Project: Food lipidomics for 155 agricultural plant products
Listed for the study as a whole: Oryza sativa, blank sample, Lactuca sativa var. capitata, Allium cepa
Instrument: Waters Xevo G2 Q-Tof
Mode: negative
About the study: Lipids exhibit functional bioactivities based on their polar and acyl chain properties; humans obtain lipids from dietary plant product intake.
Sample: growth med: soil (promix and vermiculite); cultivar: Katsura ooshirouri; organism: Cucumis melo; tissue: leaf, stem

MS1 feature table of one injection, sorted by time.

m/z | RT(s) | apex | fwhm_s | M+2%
115.923 | 461 | 1.9e2 | 3 | -
697.483 | 461 | 4.2e2 | 2 | -
732.462 | 461 | 2.6e2 | 3 | -
755.438 | 461 | 2.6e2 | 2 | -
695.461 | 461 | 6.0e2 | 4 | -
142.882 | 461 | 3.9e2 | 1 | -
136.054 | 461 | 2.4e2 | 2 | -
134.039 | 461 | 2.1e2 | 2 | -
106.041 | 461 | 3.5e2 | 4 | -
123.056 | 461 | 3.0e2 | 2 | -
692.452 | 461 | 2.6e2 | 3 | -
101.933 | 461 | 2.0e2 | 2 | -
324.719 | 461 | 1.9e2 | 4 | -
257.819 | 462 | 4.9e2 | 2 | -
734.467 | 462 | 2.6e2 | 2 | -
142.886 | 462 | 2.0e2 | 2 | -
255.828 | 462 | 1.9e2 | 2 | -
219.849 | 463 | 5.7e2 | 3 | -
324.710 | 463 | 2.3e2 | 2 | -
243.900 | 463 | 2.8e2 | 2 | -
124.053 | 463 | 1.9e2 | 3 | -
692.435 | 463 | 2.5e2 | 3 | -
286.756 | 463 | 2.2e2 | 4 | -
144.879 | 464 | 3.4e2 | 2 | -
322.718 | 464 | 4.3e2 | 1 | -
136.050 | 464 | 2.6e2 | 6 | -
670.462 | 464 | 5.5e2 | 4 | -
199.807 | 464 | 4.7e2 | 6 | -
672.475 | 464 | 3.8e2 | 6 | -
221.847 | 464 | 3.7e2 | 2 | -
127.049 | 464 | 2.4e2 | 2 | -
124.049 | 464 | 2.6e2 | 2 | -
137.035 | 464 | 2.6e2 | 2 | -
159.975 | 464 | 2.1e2 | 3 | -
695.471 | 465 | 6.5e2 | 2 | -
746.592 | 465 | 3.2e2 | 2 | -
694.458 | 465 | 3.0e2 | 3 | -
146.880 | 465 | 2.3e2 | 2 | -
299.204 | 465 | 4.5e2 | 3 | -
734.456 | 465 | 2.6e2 | 2 | -
146.967 | 465 | 3.1e2 | 2 | -
672.465 | 465 | 2.3e2 | 3 | -
125.036 | 466 | 3.9e2 | 3 | -
226.900 | 466 | 2.4e2 | 2 | -
691.439 | 466 | 5.3e2 | 4 | -
221.844 | 466 | 3.3e2 | 3 | -
101.933 | 466 | 2.2e2 | 4 | -
819.552 | 466 | 2.1e2 | 2 | -
134.037 | 466 | 3.5e2 | 4 | -
160.843 | 466 | 2.7e2 | 4 | -
756.462 | 466 | 2.1e2 | 3 | -
142.880 | 467 | 2.3e2 | 13 | -
122.035 | 468 | 3.5e2 | 1 | -
324.719 | 468 | 2.6e2 | 3 | -
106.041 | 468 | 1.9e2 | 3 | -
144.884 | 468 | 4.5e2 | 5 | -
320.719 | 468 | 2.8e2 | 3 | -
197.810 | 468 | 7.2e2 | 2 | -
299.204 | 469 | 6.0e2 | 1 | -
257.817 | 469 | 2.3e2 | 2 | -
219.847 | 469 | 4.2e2 | 2 | -
130.043 | 469 | 2.6e2 | 2 | -
951.523 | 469 | 2.6e2 | 1 | -
732.442 | 469 | 2.7e2 | 3 | -
695.473 | 469 | 4.1e2 | 9 | 62
938.530 | 470 | 3.7e2 | 3 | -
937.531 | 470 | 6.5e2 | 3 | -
158.973 | 470 | 6.1e2 | 3 | -
221.846 | 470 | 3.4e2 | 6 | -
123.058 | 470 | 3.1e2 | 2 | -
187.940 | 470 | 1.9e2 | 2 | -
124.052 | 471 | 3.1e2 | 5 | -
219.846 | 472 | 5.6e2 | 4 | -
535.550 | 472 | 3.9e2 | 3 | -
751.621 | 472 | 5.0e2 | 5 | -
939.539 | 473 | 3.3e2 | 7 | -
136.050 | 473 | 2.4e2 | 8 | -
692.443 | 473 | 2.2e2 | 5 | -
751.636 | 474 | 4.8e2 | 6 | -
952.516 | 474 | 2.7e2 | 5 | -
672.472 | 475 | 3.0e2 | 3 | -
320.713 | 475 | 2.4e2 | 2 | -
134.035 | 475 | 2.4e2 | 4 | -
697.485 | 476 | 3.3e2 | 6 | -
698.487 | 476 | 2.5e2 | 2 | -
146.966 | 476 | 3.0e2 | 7 | -
221.838 | 476 | 2.8e2 | 3 | -
148.051 | 476 | 2.4e2 | 1 | -
694.450 | 477 | 3.0e2 | 2 | -
133.043 | 477 | 2.1e2 | 3 | -
106.043 | 477 | 2.6e2 | 1 | -
219.844 | 478 | 4.5e2 | 3 | -
136.057 | 478 | 2.3e2 | 1 | -
187.946 | 478 | 1.9e2 | 4 | -
144.885 | 479 | 2.2e2 | 2 | -
255.824 | 479 | 3.0e2 | 3 | -
159.975 | 479 | 2.9e2 | 2 | -
695.466 | 479 | 6.8e2 | 5 | -
121.040 | 479 | 2.7e2 | 2 | -
937.527 | 480 | 3.0e2 | 2 | -
142.884 | 480 | 2.8e2 | 2 | -
485.293 | 480 | 2.1e2 | 3 | -
670.465 | 480 | 5.9e2 | 3 | -
144.881 | 480 | 4.1e2 | 1 | -
697.496 | 480 | 2.1e2 | 2 | -
971.789 | 480 | 4.4e2 | 3 | -
322.720 | 480 | 2.9e2 | 4 | -
320.716 | 480 | 2.8e2 | 2 | -
697.482 | 481 | 3.1e2 | 2 | -
756.461 | 481 | 3.4e2 | 2 | -
137.030 | 481 | 2.0e2 | 4 | -
199.809 | 481 | 4.5e2 | 7 | -
937.540 | 482 | 2.9e2 | 3 | -
148.051 | 482 | 2.6e2 | 2 | -
162.843 | 482 | 2.5e2 | 2 | -
107.022 | 482 | 2.0e2 | 4 | -
696.469 | 482 | 2.6e2 | 2 | -
257.820 | 482 | 2.6e2 | 2 | -
119.026 | 483 | 2.9e2 | 1 | -
670.459 | 483 | 6.0e2 | 4 | -
694.435 | 483 | 2.5e2 | 2 | -
142.880 | 484 | 4.2e2 | 2 | -
734.472 | 484 | 2.3e2 | 2 | -
695.465 | 484 | 5.2e2 | 6 | -
106.039 | 484 | 3.4e2 | 3 | -
320.720 | 484 | 3.0e2 | 2 | -
255.820 | 484 | 2.8e2 | 4 | -
937.526 | 485 | 3.3e2 | 4 | -
137.010 | 485 | 2.4e2 | 2 | -
693.445 | 485 | 5.3e2 | 7 | -
134.040 | 485 | 2.6e2 | 3 | -
670.444 | 485 | 4.6e2 | 3 | -
199.804 | 485 | 4.6e2 | 3 | -
164.840 | 485 | 3.1e2 | 2 | -
672.473 | 485 | 2.7e2 | 2 | -
101.933 | 485 | 2.5e2 | 2 | -
322.716 | 486 | 2.4e2 | 2 | -
219.850 | 486 | 5.3e2 | 1 | -
110.038 | 486 | 2.3e2 | 2 | -
748.615 | 486 | 2.7e2 | 4 | -
939.530 | 486 | 2.5e2 | 4 | -
697.486 | 487 | 3.0e2 | 4 | -
123.056 | 487 | 3.8e2 | 3 | -
697.475 | 487 | 2.9e2 | 3 | -
243.899 | 487 | 2.9e2 | 2 | -
180.862 | 487 | 2.7e2 | 2 | -
691.430 | 487 | 4.8e2 | 4 | -
121.047 | 487 | 3.1e2 | 2 | -
106.043 | 487 | 3.0e2 | 3 | -
754.428 | 487 | 2.8e2 | 2 | -
134.037 | 487 | 2.4e2 | 3 | -
299.203 | 487 | 4.7e2 | 6 | -
938.530 | 487 | 3.4e2 | 5 | -
101.936 | 487 | 2.7e2 | 2 | -
485.280 | 487 | 2.2e2 | 2 | -
221.846 | 488 | 3.0e2 | 1 | -
197.808 | 488 | 6.6e2 | 3 | -
691.441 | 488 | 4.4e2 | 5 | -
144.883 | 488 | 3.7e2 | 2 | -
142.885 | 489 | 3.0e2 | 3 | -
255.826 | 489 | 2.2e2 | 6 | -
146.971 | 489 | 2.2e2 | 3 | -
200.860 | 489 | 1.9e2 | 1 | -
122.038 | 489 | 4.5e2 | 1 | -
732.443 | 489 | 3.2e2 | 5 | -
107.026 | 489 | 2.9e2 | 2 | -
124.053 | 489 | 2.6e2 | 3 | -
146.965 | 489 | 2.3e2 | 2 | -
199.808 | 489 | 4.2e2 | 4 | -
670.446 | 489 | 4.8e2 | 3 | -
136.054 | 489 | 2.8e2 | 2 | -
293.178 | 489 | 2.8e2 | 2 | -
769.385 | 490 | 2.2e2 | 2 | -
123.057 | 490 | 3.1e2 | 2 | -
937.540 | 491 | 4.6e2 | 4 | -
694.455 | 491 | 3.3e2 | 4 | -
954.518 | 491 | 2.6e2 | 4 | -
159.978 | 491 | 2.4e2 | 2 | -
127.052 | 491 | 2.2e2 | 2 | -
124.050 | 492 | 2.9e2 | 1 | -
672.474 | 492 | 4.1e2 | 5 | -
110.042 | 492 | 3.9e2 | 1 | -
144.882 | 492 | 3.4e2 | 5 | -
146.969 | 492 | 2.8e2 | 1 | -
106.043 | 492 | 2.7e2 | 2 | -
138.020 | 492 | 2.0e2 | 2 | -
322.714 | 492 | 2.7e2 | 2 | -
142.884 | 493 | 2.8e2 | 2 | -
136.054 | 493 | 2.1e2 | 2 | -
221.848 | 493 | 3.1e2 | 4 | -
162.839 | 493 | 2.3e2 | 2 | -
320.719 | 493 | 3.0e2 | 1 | -
139.005 | 493 | 2.5e2 | 2 | -
137.035 | 493 | 2.2e2 | 2 | -
257.818 | 494 | 2.2e2 | 4 | -
160.846 | 494 | 2.0e2 | 1 | -
691.428 | 494 | 5.7e2 | 2 | -
142.881 | 494 | 2.8e2 | 4 | -
146.969 | 495 | 2.6e2 | 2 | -
937.518 | 495 | 3.7e2 | 4 | -
199.806 | 495 | 5.1e2 | 2 | -
696.464 | 495 | 3.9e2 | 1 | -
255.819 | 495 | 2.2e2 | 2 | -
673.466 | 495 | 2.2e2 | 2 | -
319.227 | 495 | 2.1e2 | 3 | -
121.044 | 496 | 2.1e2 | 2 | -
756.444 | 496 | 1.9e2 | 5 | -
139.010 | 496 | 1.9e2 | 3 | -
754.428 | 496 | 4.0e2 | 2 | -
137.013 | 496 | 2.9e2 | 1 | -
938.541 | 496 | 2.2e2 | 3 | -
221.848 | 497 | 2.5e2 | 3 | -
734.469 | 497 | 1.9e2 | 3 | -
671.461 | 497 | 7.0e2 | 3 | -
159.980 | 497 | 2.5e2 | 3 | -
146.966 | 498 | 3.2e2 | 3 | -
243.893 | 498 | 1.9e2 | 2 | -
255.828 | 498 | 3.1e2 | 4 | -
696.467 | 499 | 3.7e2 | 2 | -
110.038 | 499 | 2.1e2 | 3 | -
754.415 | 499 | 3.3e2 | 2 | -
698.485 | 499 | 2.7e2 | 2 | -
144.884 | 499 | 4.1e2 | 3 | -
257.816 | 499 | 2.2e2 | 2 | -
146.881 | 499 | 2.1e2 | 2 | -
939.541 | 500 | 3.0e2 | 2 | -
219.849 | 500 | 5.6e2 | 8 | -
938.527 | 500 | 3.2e2 | 3 | -
951.511 | 501 | 3.0e2 | 4 | -
694.458 | 501 | 4.8e2 | 1 | -
670.443 | 501 | 3.8e2 | 2 | -
672.476 | 501 | 3.6e2 | 2 | -
322.719 | 501 | 2.9e2 | 2 | -
693.445 | 501 | 7.1e2 | 3 | -
692.429 | 501 | 2.7e2 | 1 | -
255.822 | 501 | 2.4e2 | 3 | -
299.200 | 502 | 5.3e2 | 3 | -
134.037 | 502 | 2.4e2 | 3 | -
182.838 | 502 | 2.3e2 | 3 | -
695.472 | 502 | 6.5e2 | 1 | -
670.451 | 502 | 6.2e2 | 4 | -
697.487 | 502 | 2.6e2 | 2 | -
939.521 | 502 | 2.6e2 | 1 | -
937.528 | 503 | 4.0e2 | 6 | -
754.428 | 503 | 2.7e2 | 5 | -
101.931 | 504 | 2.5e2 | 3 | -
938.544 | 504 | 2.6e2 | 5 | -
697.469 | 504 | 3.8e2 | 2 | -
151.050 | 504 | 2.0e2 | 2 | -
119.949 | 506 | 3.0e2 | 3 | -
199.808 | 506 | 6.5e2 | 2 | -
142.885 | 506 | 4.2e2 | 7 | -
195.810 | 506 | 6.1e2 | 3 | -
134.038 | 506 | 2.3e2 | 2 | -
221.842 | 506 | 2.1e2 | 4 | -
699.502 | 506 | 2.1e2 | 1 | -
121.041 | 506 | 2.0e2 | 1 | -
127.052 | 506 | 2.8e2 | 3 | -
119.029 | 506 | 2.0e2 | 3 | -
695.471 | 507 | 6.2e2 | 4 | -
938.536 | 507 | 2.7e2 | 6 | -
672.487 | 507 | 2.9e2 | 2 | -
322.715 | 508 | 3.3e2 | 3 | -
734.459 | 508 | 2.9e2 | 4 | -
182.840 | 508 | 2.2e2 | 2 | -
136.054 | 508 | 3.7e2 | 6 | -
937.530 | 508 | 3.0e2 | 3 | -
485.286 | 508 | 2.5e2 | 2 | -
144.880 | 508 | 3.9e2 | 3 | -
159.982 | 509 | 3.2e2 | 2 | -
144.884 | 509 | 2.8e2 | 4 | -
694.448 | 509 | 2.5e2 | 2 | -
255.821 | 509 | 2.5e2 | 2 | -
148.059 | 509 | 2.9e2 | 2 | -
134.042 | 509 | 2.0e2 | 1 | -
732.456 | 509 | 2.2e2 | 4 | -
670.452 | 510 | 6.6e2 | 5 | -
320.718 | 510 | 3.5e2 | 4 | -
756.457 | 510 | 2.6e2 | 1 | -
142.884 | 511 | 5.2e2 | 4 | -
672.486 | 511 | 2.7e2 | 3 | -
754.426 | 511 | 2.7e2 | 2 | -
695.458 | 512 | 4.3e2 | 2 | -
322.713 | 512 | 2.5e2 | 4 | -
107.026 | 512 | 1.9e2 | 3 | -
219.850 | 512 | 5.5e2 | 2 | -
146.968 | 512 | 5.4e2 | 2 | -
199.806 | 512 | 3.9e2 | 4 | -
123.056 | 513 | 2.6e2 | 3 | -
767.422 | 513 | 2.0e2 | 2 | -
952.520 | 513 | 3.8e2 | 2 | -
144.883 | 513 | 3.8e2 | 4 | -
219.846 | 513 | 3.4e2 | 3 | -
137.039 | 513 | 2.5e2 | 4 | -
951.516 | 513 | 2.2e2 | 2 | -
134.039 | 513 | 2.1e2 | 3 | -
671.468 | 514 | 6.8e2 | 1 | -
695.469 | 514 | 6.5e2 | 5 | -
124.052 | 514 | 2.7e2 | 2 | -
732.444 | 514 | 2.4e2 | 5 | -
697.480 | 514 | 5.2e2 | 4 | -
136.051 | 514 | 3.7e2 | 3 | -
693.454 | 514 | 6.5e2 | 4 | -
146.966 | 515 | 2.9e2 | 1 | -
754.429 | 515 | 4.7e2 | 1 | -
142.880 | 515 | 5.1e2 | 2 | -
245.894 | 515 | 2.6e2 | 1 | -
255.818 | 515 | 2.0e2 | 2 | -
670.463 | 516 | 5.4e2 | 2 | -
106.041 | 516 | 3.0e2 | 2 | -
219.847 | 516 | 3.2e2 | 1 | -
127.054 | 516 | 2.4e2 | 2 | -
430.631 | 517 | 2.2e2 | 1 | -
144.880 | 517 | 3.4e2 | 2 | -
697.474 | 517 | 2.5e2 | 3 | -
130.037 | 517 | 2.0e2 | 3 | -
756.433 | 517 | 2.1e2 | 2 | -
938.527 | 518 | 2.4e2 | 2 | -
817.680 | 518 | 2.7e2 | 3 | -
101.936 | 518 | 3.4e2 | 2 | -
221.841 | 518 | 3.0e2 | 2 | -
124.057 | 518 | 2.2e2 | 2 | -
146.966 | 519 | 4.0e2 | 2 | -
219.846 | 519 | 4.9e2 | 5 | -
322.716 | 519 | 3.1e2 | 4 | -
107.025 | 519 | 2.6e2 | 2 | -
693.454 | 520 | 6.3e2 | 6 | -
144.883 | 520 | 3.3e2 | 2 | -
134.894 | 520 | 2.6e2 | 2 | -
938.539 | 520 | 2.5e2 | 4 | -
123.055 | 520 | 4.9e2 | 2 | -
734.456 | 520 | 1.9e2 | 2 | -
122.037 | 520 | 3.1e2 | 2 | -
121.031 | 520 | 2.6e2 | 1 | -
672.460 | 520 | 3.0e2 | 3 | -
139.006 | 520 | 2.1e2 | 3 | -
318.718 | 521 | 2.1e2 | 4 | -
138.027 | 521 | 2.4e2 | 2 | -
257.816 | 521 | 2.0e2 | 3 | -
299.207 | 521 | 5.4e2 | 2 | -
144.878 | 521 | 2.8e2 | 2 | -
732.442 | 522 | 2.7e2 | 3 | -
130.042 | 522 | 2.5e2 | 1 | -
320.716 | 522 | 1.9e2 | 3 | -
671.478 | 522 | 4.6e2 | 3 | -
136.049 | 522 | 2.4e2 | 1 | -
937.533 | 522 | 6.8e2 | 3 | -
693.441 | 522 | 6.2e2 | 2 | -
180.842 | 523 | 6.3e2 | 3 | -
101.934 | 523 | 2.2e2 | 2 | -
951.505 | 523 | 2.0e2 | 3 | -
324.718 | 523 | 3.1e2 | 3 | -
243.897 | 523 | 3.2e2 | 2 | -
146.969 | 523 | 2.8e2 | 3 | -
670.444 | 524 | 3.7e2 | 2 | -
123.059 | 524 | 3.4e2 | 2 | -
221.845 | 524 | 2.8e2 | 4 | -
672.477 | 524 | 2.6e2 | 4 | -
124.052 | 524 | 2.0e2 | 3 | -
954.525 | 524 | 2.2e2 | 4 | -
697.489 | 525 | 3.1e2 | 4 | -
732.452 | 525 | 3.9e2 | 2 | -
219.849 | 525 | 3.3e2 | 4 | -
756.436 | 525 | 2.0e2 | 2 | -
142.883 | 525 | 3.1e2 | 3 | -
695.464 | 526 | 5.5e2 | 5 | -
121.042 | 526 | 2.1e2 | 3 | -
691.438 | 526 | 5.0e2 | 1 | -
670.459 | 526 | 5.7e2 | 6 | -
144.882 | 526 | 4.6e2 | 4 | -
320.716 | 526 | 3.6e2 | 2 | -
697.478 | 526 | 3.0e2 | 2 | -
692.433 | 526 | 2.3e2 | 2 | -
938.520 | 527 | 5.5e2 | 3 | -
106.042 | 527 | 2.9e2 | 5 | -
937.531 | 527 | 2.3e2 | 3 | -
255.821 | 527 | 2.3e2 | 2 | -
952.513 | 527 | 3.4e2 | 2 | -
754.430 | 527 | 3.1e2 | 2 | -
322.714 | 527 | 3.8e2 | 3 | -
142.886 | 527 | 2.3e2 | 3 | -
947.782 | 528 | 3.7e2 | 2 | -
148.051 | 528 | 2.4e2 | 4 | -
122.034 | 528 | 2.9e2 | 2 | -
243.902 | 528 | 2.5e2 | 8 | -
142.881 | 529 | 2.5e2 | 4 | -
139.004 | 529 | 3.0e2 | 1 | -
695.462 | 530 | 4.7e2 | 1 | -
694.448 | 530 | 3.8e2 | 5 | -
756.446 | 530 | 2.8e2 | 2 | -
754.426 | 530 | 2.1e2 | 3 | -
134.037 | 530 | 4.3e2 | 5 | -
946.781 | 530 | 5.5e2 | 4 | -
159.981 | 530 | 3.9e2 | 3 | -
243.956 | 530 | 2.0e2 | 3 | -
937.537 | 531 | 4.0e2 | 2 | -
162.839 | 531 | 2.3e2 | 2 | -
127.050 | 531 | 2.0e2 | 1 | -
257.818 | 531 | 2.8e2 | 2 | -
732.462 | 532 | 2.5e2 | 2 | -
